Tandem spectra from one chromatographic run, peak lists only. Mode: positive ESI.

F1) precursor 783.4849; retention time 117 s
(510.3572 100), (783.4832 42), (532.3312 16), (393.2914 12), (529.8381 12), (533.3331 10), (184.0697 9), (511.3685 9), (548.2970 8), (511.3376 8), (723.2599 7), (104.1051 5), (723.4251 5)

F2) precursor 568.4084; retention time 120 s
(510.3551 100), (568.4088 14), (184.0732 11), (492.3446 8), (104.1074 2)

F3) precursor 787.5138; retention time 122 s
(532.3370 100), (787.5144 49), (533.3415 47), (473.2643 29), (474.2670 9), (104.1080 3), (548.3131 2)

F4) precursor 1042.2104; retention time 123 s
(532.3382 100), (533.3416 44), (473.2644 25), (474.2712 6)

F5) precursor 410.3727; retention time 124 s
(410.3724 100), (59.0625 21), (393.2953 6), (149.0238 3), (150.0274 3), (352.3168 3), (151.0292 2), (132.1406 2), (392.2689 1), (88.1128 1), (369.2045 1), (369.2248 1), (168.0363 1), (393.1972 1), (393.3399 1), (375.2675 1)

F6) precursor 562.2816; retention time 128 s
(502.2597 100), (441.2079 82), (503.2543 4), (501.1695 4), (459.2221 4), (161.9608 3), (284.3347 2)

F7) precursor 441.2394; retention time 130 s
(441.2399 100), (284.2345 2), (424.3530 2), (59.0627 2), (335.1956 2), (423.3861 1), (424.2877 1), (423.3130 1), (383.3176 1), (385.1823 1), (423.2628 1), (424.2397 1), (298.2621 1), (382.3087 1), (381.2209 1), (265.0384 1), (88.1101 1), (388.3481 1), (381.2055 1)

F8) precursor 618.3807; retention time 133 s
(618.3807 100), (228.2702 21), (558.4512 11), (88.1129 8), (557.1264 6), (455.3339 5), (411.0501 5), (533.3457 5), (469.3572 3), (524.2397 3), (474.2570 2), (558.4036 2), (583.3815 2), (583.4161 2), (582.2020 2), (477.3697 2), (340.3561 2), (477.3430 2), (583.4526 2), (362.1627 2), (459.2230 2), (600.2604 1), (582.3655 1), (560.2925 1), (340.3707 1), (323.2831 1), (557.4337 1), (524.2142 1)

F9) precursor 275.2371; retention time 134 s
(135.0806 100), (163.1114 62), (275.2393 58), (107.0490 51), (205.1590 32), (191.1433 19), (177.1247 8), (149.0909 8), (121.0641 5), (149.0563 5), (258.1351 5), (191.1084 3), (77.0379 2)

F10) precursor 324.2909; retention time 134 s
(324.2903 100), (149.0226 36), (279.1581 30), (205.0885 19), (307.2666 12), (289.2197 12), (306.2737 10), (241.1269 6), (289.1706 5), (242.2469 5), (71.0514 4), (223.1024 4), (240.1263 4), (223.1516 3), (95.0826 3), (241.1543 3), (135.1160 3), (289.1494 2), (151.1143 2), (307.1710 2), (123.0733 2), (191.1855 2), (57.0739 1), (86.1033 1), (223.1163 1)

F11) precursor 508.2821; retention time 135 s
(508.2824 100), (367.2847 31), (447.2249 30), (104.1060 4), (414.2668 3), (167.9781 3), (491.2843 2), (184.0742 2), (473.3705 2), (467.2953 2), (448.1357 2), (167.9920 1), (506.6577 1), (465.2538 1), (445.8097 1), (435.2252 1), (118.1238 1), (491.3773 1)

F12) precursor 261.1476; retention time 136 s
(98.9751 100), (226.1800 80), (139.9995 42), (201.0678 42), (135.0757 41), (160.0005 37), (226.1073 36), (99.9755 35), (201.1218 34), (159.0018 30), (201.0268 25), (191.0770 25), (173.1402 23), (163.1109 23), (243.1693 18), (107.0496 18), (202.1229 8)

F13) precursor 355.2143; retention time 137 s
(295.1931 100), (338.3404 26), (296.1967 4), (313.2084 4)

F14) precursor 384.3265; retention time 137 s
(302.1422 100), (59.0631 61), (367.3172 52), (349.3092 26), (349.3244 23), (367.2757 20), (366.3598 20), (135.0805 18), (206.1571 18), (302.2103 17), (367.3542 16), (163.1104 13), (366.3812 13), (67.0583 12), (325.1991 12), (309.2728 12), (164.1115 11), (323.3120 9), (129.0719 7), (205.1542 7), (165.1701 6), (366.3228 6), (301.2159 6), (79.0562 4), (162.0962 4), (137.1282 4), (81.0733 4), (348.3269 3)

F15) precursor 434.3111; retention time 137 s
(434.3135 100), (399.3164 15), (353.3190 11), (376.3218 11), (417.2424 10), (375.3073 9), (375.3265 8), (417.3440 6), (417.2087 5), (376.2658 4), (371.2804 4), (59.0624 4), (159.1180 3), (385.2913 2), (376.2467 2), (143.0677 2), (281.1798 2), (393.1478 1), (393.3018 1), (156.1189 1), (149.0255 1), (59.0724 1), (88.1101 1)

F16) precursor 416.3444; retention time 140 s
(296.1966 100), (297.2820 80), (59.0627 80), (399.3349 79), (295.1960 46), (381.3343 34), (88.1143 30), (283.2660 19), (120.0861 17), (356.2164 16), (399.3627 16), (335.2974 16), (367.2725 14), (175.0179 14), (356.2422 14), (399.2374 14), (335.2679 13), (398.3468 12), (381.2917 12), (339.2347 11), (119.0886 11), (349.3119 9), (279.2356 8), (235.2111 8), (399.2925 7), (358.3566 7), (355.2100 7), (297.1850 6)

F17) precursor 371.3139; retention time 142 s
(371.3086 100), (59.0627 39), (129.0539 36), (354.3184 18), (111.0423 12), (354.2952 11), (259.1890 11), (242.1539 9), (241.1767 8), (101.0593 8), (147.0667 5), (353.2996 4), (353.3553 4), (354.3523 3), (353.4071 3), (259.2065 2), (249.1751 2), (88.1102 2), (88.1195 2), (57.0710 2), (101.0670 1), (326.2958 1), (311.1776 1), (228.1420 1), (209.0889 1), (169.1575 1)

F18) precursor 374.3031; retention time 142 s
(374.3054 100), (357.2789 9), (339.3037 9), (88.1196 6), (59.0632 5), (259.1974 4), (311.3047 3), (164.1116 3), (163.1024 3), (357.2997 2), (149.0958 2), (79.0575 2), (151.1464 2), (356.2133 1), (129.0568 1)

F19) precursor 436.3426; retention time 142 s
(436.3448 100), (391.2839 43), (149.0229 38), (279.1605 7), (419.3269 6), (167.0323 4), (124.9987 4), (401.2788 4), (242.2766 3), (391.3092 3), (184.0740 3), (217.0562 3), (377.1315 2), (113.1348 2), (418.3445 2), (71.0864 2), (378.2452 2), (419.3642 2), (231.1353 2), (261.0333 1), (57.0729 1), (87.0423 1)

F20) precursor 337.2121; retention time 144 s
(59.0629 100), (310.3119 6), (319.2963 3), (201.0486 3), (279.1043 3), (306.2870 3), (319.2643 2)

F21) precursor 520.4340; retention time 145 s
(242.2840 100), (520.4347 27)

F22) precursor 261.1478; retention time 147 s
(98.9772 100), (226.1637 90), (99.9776 23), (141.0047 22), (159.0247 17), (158.9980 17), (139.9966 16), (124.1096 10)

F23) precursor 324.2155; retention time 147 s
(324.2109 100), (149.0232 56), (279.1611 54), (205.0858 31), (289.1706 10), (282.1778 7), (86.0957 6), (307.2650 5), (181.0560 4), (101.0626 3), (223.0932 3), (307.2217 3), (282.1476 3), (242.2536 3), (131.0826 3), (123.1132 3), (57.0726 2), (279.0869 2), (85.0854 2), (156.1341 1), (113.0600 1), (201.0373 1)

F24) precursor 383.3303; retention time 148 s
(383.3315 100), (301.1402 30), (261.1844 9), (323.2141 6), (135.0815 4), (149.0562 3), (107.0510 2), (219.1641 2), (323.1952 2), (321.2183 2), (205.1553 2), (347.3374 2), (365.3458 2), (273.2606 1), (81.0774 1), (323.3050 1), (135.1135 1), (59.0632 1), (271.1415 1), (211.1441 1), (205.1169 1), (203.1427 1), (121.1035 1), (161.0916 1), (155.0917 1), (145.0660 1), (121.0282 1), (201.1230 1)

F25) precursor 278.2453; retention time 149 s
(278.2451 100), (149.0211 46), (158.0136 14), (205.0853 8), (98.9758 6), (243.1177 4), (115.0767 3), (261.2433 3), (262.1328 2), (95.0844 2), (121.0326 2), (176.1140 2), (121.0905 1), (159.0338 1), (84.0815 1), (132.0761 1)

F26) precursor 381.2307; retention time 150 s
(321.2082 100), (381.2356 20), (102.1287 6), (289.2516 6), (322.2227 4), (363.3339 4), (363.2977 3), (103.1310 2), (339.2278 2)

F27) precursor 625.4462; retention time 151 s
(625.4408 100), (301.1540 6), (565.3400 5), (347.3057 4), (505.3119 3), (343.2023 1), (59.0654 1), (59.0599 1)

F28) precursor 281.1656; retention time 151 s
(151.0281 100), (150.0252 86), (149.0227 48), (281.1663 24), (207.0915 18), (206.0897 7), (121.0276 5), (239.1436 3), (123.0327 3), (205.0818 2)

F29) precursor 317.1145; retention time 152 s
(317.1168 100), (256.9637 10), (257.2645 7), (149.0622 3), (256.2565 3), (86.0940 2), (244.0704 2), (121.0223 1), (98.9766 1), (300.2468 1), (300.2615 1), (257.2755 1), (256.2788 1), (196.9542 1), (149.0539 1), (59.0667 1)

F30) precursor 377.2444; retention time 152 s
(377.2431 100), (256.9612 17), (336.1851 13), (149.0249 4), (217.0500 4), (261.0337 2), (295.2000 2), (214.9532 2), (203.1406 1), (342.3103 1), (336.2140 1), (317.0236 1), (268.2729 1), (235.0647 1), (99.0974 1), (360.3075 1), (261.0470 1), (217.0600 1), (59.0622 1)

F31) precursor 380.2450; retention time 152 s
(102.1275 100), (321.2119 21), (251.0439 19), (149.0202 7), (362.3519 4), (205.0914 4), (363.1691 3), (222.1527 3), (195.1144 3), (60.0826 3), (363.2861 2), (279.1541 2)

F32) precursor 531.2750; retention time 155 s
(531.2767 100), (119.0849 27), (411.1763 9), (133.0608 8), (397.2096 7), (488.2620 5), (263.1327 4), (237.1546 4), (488.2877 4), (307.1211 3), (235.1458 3), (488.3108 3), (243.1021 2), (135.0829 2), (235.1597 2), (411.1935 2), (397.1916 2), (263.1146 1), (157.0425 1)

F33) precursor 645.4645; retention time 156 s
(645.4680 100), (636.9568 11), (585.1681 10), (177.1097 7), (254.2896 5), (585.2364 4), (585.3832 4), (558.3658 4), (133.0794 4), (637.4490 3), (89.0611 3), (524.8488 2), (367.2417 2), (367.2769 2)

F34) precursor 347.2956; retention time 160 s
(347.2971 100), (329.2946 15), (311.2760 13), (109.0997 9), (204.0792 8), (198.8923 8), (264.1347 7), (255.2169 7), (95.0840 6), (98.9849 4), (69.0759 4), (59.0658 3), (119.0820 2), (88.1142 1), (69.0442 1)

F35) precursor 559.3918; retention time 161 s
(396.3163 100), (429.3134 98), (59.0629 83), (418.3546 67), (541.3521 66), (280.2919 63), (516.2809 54), (281.3077 39), (418.3156 39), (503.1878 32), (499.2663 32), (497.1933 32), (412.3177 29), (280.3039 24), (541.4138 22), (506.4272 21), (472.3789 20), (353.1895 18), (315.1378 17), (304.2490 16), (502.4567 11), (120.9631 10), (281.1314 8), (88.1142 4)

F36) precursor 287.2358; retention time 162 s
(270.2769 100), (287.2374 72), (135.0786 14), (149.0950 11), (203.1399 10), (107.0477 8), (147.0777 5), (161.0930 5), (121.0645 5), (270.2093 4), (109.1032 4), (217.1542 3), (228.1372 3), (175.1091 3), (83.0884 2), (88.1090 2), (102.0925 2), (69.0723 2), (191.1391 2)

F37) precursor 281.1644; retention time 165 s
(151.0278 100), (150.0249 77), (149.0226 48), (281.1637 22), (207.0939 16), (206.0855 9), (205.0844 5), (122.0321 5), (123.0276 2)

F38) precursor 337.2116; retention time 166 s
(59.0629 100), (337.2123 61), (279.0939 6)

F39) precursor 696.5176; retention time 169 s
(696.5226 100), (309.2783 37), (679.5070 20), (511.4066 3), (191.1440 3), (664.4621 2), (353.2969 2), (679.3414 2), (192.1411 2), (638.5068 2), (679.4739 2), (184.0740 1), (678.3834 1), (581.5697 1), (133.0876 1)

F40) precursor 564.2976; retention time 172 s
(504.2768 100), (443.2235 54), (564.2994 49), (461.2330 6), (161.9630 3)

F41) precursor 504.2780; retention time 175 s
(504.2810 100), (443.2245 28), (364.8603 15), (256.3013 12), (461.2429 6), (469.3554 5), (391.2866 5), (443.2466 5), (365.3558 5), (149.0219 4), (461.2768 4), (140.1425 3), (364.8767 2), (129.1120 2), (502.6899 2), (477.4464 2), (364.3269 2), (292.2184 1), (486.3829 1), (365.3365 1), (58.0660 1), (174.1250 1), (88.1147 1), (445.2275 1), (161.0602 1), (391.3334 1), (114.0880 1)

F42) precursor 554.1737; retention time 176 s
(371.1005 100), (355.0699 70), (554.1795 34), (223.0627 25), (281.0512 19), (266.9982 19), (537.1570 14), (537.4370 12), (207.0323 10), (297.0838 7), (519.1478 6), (341.0258 4), (256.2985 3), (466.3365 3), (73.0494 3), (250.9632 2), (327.1935 2), (503.1109 2)

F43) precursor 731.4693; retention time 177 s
(731.4695 100), (722.9584 77), (659.8782 6), (291.2302 5), (714.4319 5), (191.1412 4), (257.2938 3), (627.2416 3), (602.2752 3), (341.3515 3), (671.2479 3), (714.4090 2), (184.0744 2), (247.2126 2), (177.1133 2), (609.3099 2)

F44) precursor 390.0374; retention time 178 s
(355.2927 100), (373.3193 43), (355.2330 32), (149.0255 30), (373.2390 30), (355.2499 29), (349.0661 29), (372.3220 28), (373.2868 23), (355.3156 21), (281.0529 20), (130.0628 19), (129.0542 19), (111.0458 19), (256.2620 18), (311.2886 14), (309.2078 14), (373.3061 13), (88.1120 11), (355.2071 10), (129.0728 10), (57.0722 10), (101.0650 9), (256.2835 9), (245.2340 9), (167.0340 9), (150.0198 8), (327.1800 8)

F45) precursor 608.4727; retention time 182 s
(608.4766 100), (309.2770 60), (256.2983 30), (313.1377 19), (591.4374 17), (149.0197 8), (591.3878 8), (548.3447 7), (591.3434 6), (489.2459 6), (296.3300 6), (591.4644 5), (488.3047 5), (301.1431 5), (467.3708 5), (205.0893 4), (606.5412 4), (550.3873 4), (504.2699 4), (510.2958 4), (257.2999 3), (590.3648 3), (548.2651 3), (467.3956 3), (91.0521 2), (411.3680 2), (567.3818 2), (548.2040 2)

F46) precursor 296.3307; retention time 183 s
(149.0227 100), (296.3300 39), (279.1578 19), (205.0852 17), (121.0277 3)

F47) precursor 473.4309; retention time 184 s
(473.4257 100), (88.1123 89), (413.2631 84), (414.2771 30), (59.0654 16), (256.3037 13), (456.3600 5), (309.2027 4), (128.9590 4), (83.0594 2)

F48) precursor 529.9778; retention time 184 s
(529.9775 100), (473.9172 19), (140.1423 9), (417.3159 5), (417.2816 2), (58.0689 2), (528.2848 1)

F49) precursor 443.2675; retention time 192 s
(443.2674 100), (309.2097 93), (323.2256 75), (383.2465 27), (383.2924 3), (324.2235 3), (322.1979 3), (341.2372 3), (401.2764 2)

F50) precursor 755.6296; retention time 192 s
(755.6292 100), (411.2478 7), (722.3845 5), (411.2740 5), (329.2410 4), (329.2556 4), (695.5120 3), (59.0615 3), (411.2266 3), (695.4302 2), (737.3876 2), (723.3604 2), (367.2874 2), (753.2053 2), (737.4147 2), (722.4155 2), (413.2578 1), (365.1350 1), (471.2604 1), (408.2961 1), (393.2924 1), (365.1733 1), (393.3064 1), (738.5574 1)

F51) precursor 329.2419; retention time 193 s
(329.2419 100), (98.9835 4), (312.3160 4), (312.3319 2), (311.3461 2), (311.3575 2), (174.9941 2), (252.9960 2), (312.2945 2), (284.2774 2), (311.3160 1), (135.0766 1), (176.9899 1), (270.2745 1), (62.0612 1), (245.2075 1), (312.2245 1), (312.2569 1), (157.0614 1), (57.0696 1)

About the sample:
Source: Mus musculus
Material: sciatic nerve
Strain: C57BL/6
Treatment: high-fat diet, diet reversed to control
Time: 24 weeks of age
Project: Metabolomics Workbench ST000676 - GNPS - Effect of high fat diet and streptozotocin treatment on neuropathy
